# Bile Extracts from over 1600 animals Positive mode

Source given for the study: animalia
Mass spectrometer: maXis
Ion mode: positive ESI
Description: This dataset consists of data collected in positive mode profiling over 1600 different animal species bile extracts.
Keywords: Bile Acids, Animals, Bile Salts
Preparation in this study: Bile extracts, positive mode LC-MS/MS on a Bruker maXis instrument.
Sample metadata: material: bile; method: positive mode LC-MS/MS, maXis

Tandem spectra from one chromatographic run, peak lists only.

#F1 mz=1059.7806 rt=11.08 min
mz = [158.9634, 163.0528, 200.9551, 226.9512, 227.9621, 242.9474, 243.9448, 270.9689, 284.9250, 294.9622, 310.9995, 311.9453, 331.9559, 362.9307, 378.8897, 379.9194, 420.8879, 430.9200, 437.1850, 446.9750, 447.8928, 515.9120, 549.8221, 566.8959, 583.8871, 634.8736, 653.1227, 856.7324];
h = [55, 7, 6, 100, 9, 6, 6, 6, 10, 6, 6, 7, 6, 24, 9, 15, 6, 23, 8, 6, 12, 11, 6, 7, 9, 7, 6, 7];

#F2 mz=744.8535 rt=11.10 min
mz = [135.0024, 158.9418, 158.9662, 200.9511, 226.9513, 265.9429, 269.9882, 270.9769, 336.9286, 362.9279, 404.9138, 430.9167, 741.7121];
h = [19, 4, 8, 100, 41, 6, 7, 32, 25, 6, 11, 3, 3];

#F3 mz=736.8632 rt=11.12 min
mz = [135.0008, 158.9633, 200.9456, 226.9518, 227.9525, 244.9673, 270.9778, 294.9326, 326.9651, 327.2294, 328.8859, 336.9316, 362.9268, 379.2341, 390.8823, 430.9174, 498.9064, 566.8900];
h = [3, 13, 4, 100, 6, 3, 5, 13, 4, 6, 4, 4, 26, 4, 4, 18, 5, 4];

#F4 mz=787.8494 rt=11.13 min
mz = [134.9989, 158.9577, 178.0265, 200.9316, 200.9529, 226.9507, 228.9480, 243.9494, 244.9879, 270.9831, 294.9380, 310.9248, 312.0134, 312.0401, 312.9821, 336.9256, 362.9217, 378.9195, 430.8975, 446.8605, 447.8956, 448.9509, 467.9670, 737.1047];
h = [5, 22, 5, 8, 10, 100, 9, 11, 10, 7, 6, 17, 10, 9, 6, 9, 17, 5, 10, 6, 9, 8, 5, 5];

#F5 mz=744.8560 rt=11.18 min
mz = [134.9810, 135.0075, 158.9654, 200.9517, 202.9580, 226.9219, 226.9530, 265.9722, 270.9779, 271.9811, 336.8503, 336.9277, 380.9586, 404.9285, 430.9170, 474.9362, 610.9003];
h = [7, 14, 32, 100, 7, 10, 34, 6, 65, 5, 5, 23, 7, 11, 5, 5, 5];

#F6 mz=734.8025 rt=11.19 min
mz = [135.0083, 158.9662, 190.0430, 190.9986, 200.9603, 226.9236, 226.9523, 227.9542, 233.0419, 256.9817, 261.9905, 270.9857, 272.9800, 280.8990, 294.9353, 324.8991, 327.2307, 352.9011, 362.9260, 392.8782, 430.9034, 461.0046];
h = [9, 34, 5, 5, 8, 11, 100, 9, 5, 6, 5, 17, 5, 5, 14, 20, 5, 6, 18, 7, 12, 6];

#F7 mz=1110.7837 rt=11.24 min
mz = [158.9660, 226.9497, 227.9606, 270.9684, 278.9398, 294.9408, 312.9985, 354.8810, 362.8730, 362.9279, 430.9119, 431.8612, 431.9092, 435.0470, 472.9107, 498.9036, 500.9099, 566.8181, 566.8845, 567.7700, 567.9027, 634.8777, 702.8331, 702.8754, 770.7773, 770.8717, 838.8510, 856.7539];
h = [8, 100, 5, 9, 5, 7, 6, 5, 11, 54, 74, 5, 8, 6, 6, 35, 5, 5, 32, 6, 6, 13, 8, 8, 5, 14, 11, 7];

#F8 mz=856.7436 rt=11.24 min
mz = [132.9880, 134.9827, 137.1335, 158.9651, 200.9557, 216.9238, 226.9498, 227.9498, 243.9372, 270.9897, 294.9493, 312.0393, 314.9946, 324.9153, 362.9204, 363.9238, 378.9167, 379.9221, 430.9000, 447.9081, 551.4939, 552.5052, 573.4830, 577.5091, 599.5001, 600.5020, 854.2118, 856.7476];
h = [6, 7, 9, 24, 11, 12, 100, 13, 17, 13, 6, 6, 10, 6, 16, 5, 6, 16, 8, 7, 8, 8, 8, 7, 17, 8, 6, 24];

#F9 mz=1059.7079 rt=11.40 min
mz = [158.9618, 226.8818, 226.9506, 227.9424, 228.9557, 234.9306, 243.9408, 256.9040, 270.9768, 336.9411, 362.9174, 379.9032, 430.8730, 430.9121, 446.8716, 447.8709, 447.9097, 454.9648, 465.2397, 498.9064, 515.8849, 583.8829, 596.8234, 719.9312, 786.8518, 855.7318, 856.6683, 856.7739];
h = [38, 5, 100, 6, 4, 4, 6, 5, 8, 4, 8, 7, 5, 6, 6, 4, 9, 4, 4, 7, 7, 5, 4, 4, 5, 13, 4, 4];

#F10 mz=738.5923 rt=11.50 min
mz = [122.9857, 134.9990, 158.9659, 226.8911, 226.9533, 227.9584, 294.9485, 350.9983, 367.2461, 498.8945, 670.6133, 671.5492, 671.6083, 672.5818, 672.6190, 735.4880];
h = [5, 6, 17, 5, 65, 10, 6, 5, 6, 6, 100, 12, 44, 7, 14, 7];

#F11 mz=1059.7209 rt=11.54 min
mz = [158.9633, 226.9053, 226.9510, 227.9597, 243.9403, 265.9454, 270.0013, 294.9422, 309.9926, 362.8848, 362.9277, 363.9171, 406.9555, 430.9154, 447.9010, 447.9856, 498.8949, 515.9371, 566.8911, 583.8464, 702.8552, 787.8569, 856.7422];
h = [53, 6, 100, 7, 4, 5, 5, 6, 5, 4, 11, 4, 8, 13, 10, 3, 6, 4, 4, 5, 5, 4, 6];

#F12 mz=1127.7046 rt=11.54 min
mz = [158.9647, 226.9496, 227.9586, 294.7699, 294.9385, 362.9201, 430.9185, 447.9086, 498.8816, 498.9262, 515.9108, 583.8810, 608.8904, 634.9003, 637.8461, 670.6634, 855.7535, 856.7621];
h = [30, 100, 6, 5, 21, 11, 11, 8, 7, 6, 5, 12, 6, 5, 5, 6, 8, 5];

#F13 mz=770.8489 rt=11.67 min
mz = [158.9309, 158.9662, 226.9520, 228.9578, 294.8734, 294.9408, 362.8637, 362.9227, 430.9147, 498.9107];
h = [2, 15, 100, 1, 1, 8, 2, 13, 5, 1];

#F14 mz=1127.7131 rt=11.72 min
mz = [158.9671, 226.9502, 227.9567, 270.9799, 273.0828, 292.9623, 294.9166, 294.9412, 336.9321, 362.9224, 376.8686, 379.8915, 430.9035, 447.9051, 498.9128, 515.8903, 566.8898, 582.8788, 640.7686, 652.8872, 719.9413, 828.8041, 829.7544, 855.6028, 855.6868, 855.7346, 855.7948, 856.7208];
h = [15, 100, 6, 7, 5, 5, 12, 18, 5, 14, 5, 6, 13, 10, 6, 7, 9, 6, 5, 5, 5, 6, 7, 5, 7, 11, 5, 6];

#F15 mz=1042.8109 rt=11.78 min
mz = [200.9586, 226.9539, 270.9837, 294.9073, 294.9342, 362.9268, 430.9143, 431.9090, 490.0115, 498.9021, 499.8987, 542.9069, 566.8842, 634.7483, 634.8514, 634.8759, 702.8677, 770.8763, 855.7453];
h = [13, 100, 5, 5, 20, 68, 73, 5, 5, 28, 5, 5, 21, 5, 19, 18, 8, 5, 6];

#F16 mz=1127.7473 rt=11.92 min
mz = [158.8661, 158.9653, 226.8617, 226.9520, 227.9611, 243.9368, 265.0977, 294.9392, 312.9883, 362.9230, 430.9168, 447.9069, 498.8916, 515.8564, 515.8949, 516.9619, 540.8900, 566.8564, 583.8856, 790.8904, 855.6778, 881.7639, 964.7231];
h = [5, 23, 5, 100, 4, 5, 4, 16, 5, 11, 15, 11, 4, 4, 6, 4, 6, 6, 5, 4, 11, 5, 4];

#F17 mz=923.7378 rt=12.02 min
mz = [158.9651, 162.0538, 226.9516, 242.9429, 243.9400, 270.9769, 280.9818, 294.9348, 311.9284, 336.9322, 362.9120, 379.9136, 380.9569, 430.9184, 447.8987, 447.9303, 515.8917, 573.4807, 574.4799, 579.5373, 599.5203, 600.5007, 855.6731, 855.7496, 856.4245, 856.6902, 856.7438, 857.7451];
h = [20, 7, 100, 8, 28, 10, 6, 13, 12, 9, 17, 9, 6, 13, 6, 6, 7, 5, 5, 6, 7, 6, 15, 60, 6, 13, 21, 19];

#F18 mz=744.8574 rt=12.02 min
mz = [134.0160, 135.0028, 136.0602, 158.9642, 200.9530, 226.9145, 226.9523, 227.9420, 265.9608, 266.9798, 268.9617, 270.9755, 271.9807, 333.9299, 336.9283, 338.9610, 362.9255, 392.8764, 404.9202, 406.9691, 500.9033, 558.1446];
h = [9, 27, 7, 20, 100, 8, 43, 6, 8, 7, 6, 57, 6, 6, 33, 10, 11, 6, 7, 6, 5, 6];

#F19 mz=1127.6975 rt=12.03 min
mz = [158.9619, 200.9593, 226.9527, 270.9827, 294.9041, 294.9372, 311.9115, 362.9178, 376.9315, 430.8192, 430.8707, 430.9121, 432.9489, 447.9097, 476.9219, 498.8945, 515.8969, 581.7527, 583.8770, 634.8615, 651.8687, 652.8620, 692.8410, 702.8571, 718.9824, 838.8375, 855.7293, 855.7759];
h = [15, 4, 100, 5, 8, 15, 9, 14, 4, 4, 5, 19, 5, 12, 4, 7, 6, 4, 5, 4, 7, 4, 4, 4, 3, 4, 4, 5];

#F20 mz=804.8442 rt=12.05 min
mz = [158.9646, 200.9384, 216.9319, 218.9389, 226.9504, 227.9441, 270.9777, 294.9411, 312.0139, 324.8572, 326.9901, 362.8823, 362.9238, 430.9148, 465.1390, 465.1955, 491.9093, 498.9015, 566.8813, 634.8860, 672.6096, 770.8713];
h = [14, 4, 4, 5, 100, 4, 8, 19, 5, 4, 6, 7, 28, 26, 4, 4, 5, 7, 4, 4, 4, 4];

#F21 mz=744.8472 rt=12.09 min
mz = [134.9914, 135.0036, 158.9672, 200.9203, 200.9518, 226.9257, 226.9524, 228.9604, 265.9650, 268.9481, 270.9738, 271.9876, 308.9532, 335.9601, 336.9202, 338.9330, 338.9555, 362.9262, 379.8994, 404.9127, 406.9453, 430.8920, 469.9134, 472.8888, 474.9226, 500.8739, 540.9973, 608.8903];
h = [6, 8, 16, 10, 100, 15, 41, 4, 4, 5, 45, 4, 4, 6, 52, 9, 8, 5, 6, 21, 9, 4, 6, 10, 9, 6, 4, 5];

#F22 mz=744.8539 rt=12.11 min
mz = [135.0039, 158.9403, 158.9638, 200.9000, 200.9530, 202.9610, 205.0496, 226.9485, 268.9494, 270.9365, 270.9735, 336.9211, 338.9417, 362.9280, 378.9071, 379.8937, 401.9300, 404.9046, 406.9418, 420.8916, 472.8950, 473.8987, 515.8545, 540.9558, 544.2546, 698.0947];
h = [9, 7, 23, 7, 100, 6, 5, 53, 12, 10, 27, 65, 8, 16, 8, 7, 6, 33, 16, 5, 7, 9, 6, 5, 6, 5];

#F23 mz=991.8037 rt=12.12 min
mz = [158.9662, 226.9521, 243.9342, 294.9362, 301.2070, 310.9324, 311.9343, 336.9259, 362.8981, 362.9252, 378.9132, 379.9096, 380.9273, 420.8372, 420.8823, 422.9641, 430.9045, 437.1919, 447.8880, 448.9127, 472.8686, 498.8837, 515.8834, 582.8673, 583.8937, 855.7368, 856.7455, 857.7178];
h = [24, 100, 11, 14, 6, 6, 13, 8, 8, 16, 6, 10, 7, 8, 9, 6, 13, 6, 10, 6, 6, 7, 13, 7, 7, 15, 16, 7];

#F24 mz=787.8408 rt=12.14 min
mz = [120.9873, 158.9630, 174.9557, 175.9336, 200.9519, 216.9214, 226.9524, 228.9471, 242.9295, 243.9412, 244.9834, 294.9305, 310.9059, 310.9341, 311.9241, 362.8377, 362.9174, 364.9226, 378.9162, 379.9121, 395.8992, 430.9097, 446.9028, 447.9104, 448.9216, 475.9264, 486.2513, 596.7908];
h = [4, 37, 11, 5, 27, 10, 100, 8, 10, 26, 12, 6, 6, 10, 7, 4, 8, 7, 6, 12, 6, 5, 14, 11, 5, 4, 6, 4];

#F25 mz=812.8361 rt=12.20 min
mz = [158.9644, 184.0745, 200.8777, 200.9493, 216.9192, 226.9499, 250.9330, 270.9650, 310.9161, 329.8760, 336.8572, 336.9242, 337.9273, 362.9169, 404.8438, 404.9020, 420.8771, 447.7974, 472.8926, 508.8242, 516.8970, 540.8359, 540.9031, 556.8588, 561.2673, 582.8667, 628.6170, 650.8652];
h = [11, 25, 4, 100, 6, 39, 4, 5, 8, 4, 10, 81, 4, 9, 4, 9, 5, 4, 11, 5, 5, 5, 5, 7, 5, 5, 4, 6];

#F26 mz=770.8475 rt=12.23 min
mz = [158.9636, 200.9520, 216.9214, 218.9213, 226.9492, 227.9556, 294.9353, 310.9300, 362.9230, 363.9312, 430.9118, 431.9072, 498.9009, 566.8729, 634.8340];
h = [13, 2, 2, 1, 100, 4, 6, 2, 17, 3, 10, 2, 2, 1, 1];

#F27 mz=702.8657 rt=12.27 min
mz = [158.9666, 184.0750, 226.9520, 227.9563, 228.9558, 294.9378, 362.9245, 430.9123];
h = [22, 6, 100, 3, 2, 3, 11, 5];

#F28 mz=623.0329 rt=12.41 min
mz = [125.9932, 204.9768, 245.9378, 267.9412, 269.9325, 291.9315, 292.9203, 311.9468, 329.9539, 331.9412, 351.9626, 353.9485, 373.9675, 393.9679, 395.9729, 411.9726, 413.9759, 415.9629, 455.9871, 457.9831, 475.9948, 477.9870, 478.9958, 540.0063, 540.9980, 557.9349, 558.0161, 623.0349];
h = [6, 5, 6, 5, 5, 8, 5, 6, 5, 9, 10, 6, 5, 22, 6, 5, 15, 10, 21, 8, 25, 49, 7, 100, 16, 4, 38, 86];

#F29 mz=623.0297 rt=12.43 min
mz = [125.9924, 269.9367, 274.9381, 287.9456, 289.9397, 291.9357, 329.9594, 331.9518, 351.9724, 352.9552, 353.9510, 373.9699, 391.9719, 393.9101, 393.9687, 395.9652, 413.9723, 415.9718, 455.9885, 457.9781, 475.9947, 477.9919, 478.9901, 539.8808, 540.0039, 541.0020, 558.0161, 623.0310];
h = [6, 8, 7, 4, 5, 4, 8, 14, 8, 5, 5, 8, 5, 4, 24, 6, 10, 18, 22, 7, 30, 36, 5, 6, 99, 16, 34, 100];

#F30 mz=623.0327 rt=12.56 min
mz = [204.9739, 245.9412, 287.9470, 289.9416, 290.9233, 329.9604, 331.9517, 333.9469, 349.9632, 351.9618, 352.9449, 353.9577, 371.9697, 373.9627, 393.9668, 395.9673, 413.9769, 415.9738, 455.9828, 457.9801, 475.9899, 477.9854, 478.9912, 540.0075, 541.0002, 558.0212, 559.0186, 623.0321];
h = [6, 5, 5, 9, 4, 4, 11, 5, 4, 12, 5, 8, 4, 5, 21, 5, 17, 17, 22, 8, 26, 40, 5, 100, 12, 37, 5, 92];
